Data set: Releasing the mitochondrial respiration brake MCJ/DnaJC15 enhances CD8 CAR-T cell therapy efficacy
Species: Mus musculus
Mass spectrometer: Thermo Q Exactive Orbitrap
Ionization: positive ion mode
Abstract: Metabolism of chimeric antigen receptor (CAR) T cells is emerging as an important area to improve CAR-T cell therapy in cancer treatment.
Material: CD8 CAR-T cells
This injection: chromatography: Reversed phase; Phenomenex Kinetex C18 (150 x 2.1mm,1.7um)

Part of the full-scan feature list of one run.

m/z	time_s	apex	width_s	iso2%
356.941	38	2.7e7	4	5
240.985	38	8.3e6	4	-
434.930	38	8.1e6	4	-
150.521	38	7.4e6	3	-
259.466	38	7.3e6	4	-
317.451	38	6.3e6	4	-
310.935	38	5.8e6	4	-
347.440	38	5.7e6	4	-
308.446	38	4.9e6	4	-
226.987	38	4.5e6	4	-
361.438	38	4.4e6	4	-
240.972	38	4.2e6	4	-
90.526	38	3.0e6	2	-
250.461	38	3.0e6	4	-
356.446	38	2.8e6	4	-
312.459	38	2.8e6	3	-
78.997	38	2.8e6	4	-
406.936	38	2.6e6	4	-
400.433	38	2.4e6	4	-
370.914	38	2.3e6	4	-
268.966	38	2.3e6	4	-
382.422	38	2.2e6	4	-
203.086	38	2.1e6	2	-
423.907	38	2.1e6	2	-
314.948	38	1.9e6	4	-
409.438	38	1.9e6	4	-
199.981	38	1.7e6	2	-
178.018	38	1.7e6	4	-
141.516	38	1.7e6	3	-
166.971	38	1.7e6	2	-
324.438	38	1.7e6	2	-
273.935	38	1.6e6	4	-
293.977	38	1.6e6	4	-
363.927	38	1.5e6	4	-
338.930	38	5.1e6	4	-
261.969	38	4.8e6	5	-
303.453	38	4.1e6	4	-
314.961	38	3.5e6	4	-
82.537	38	2.1e6	3	-
81.521	38	2.0e6	1	-
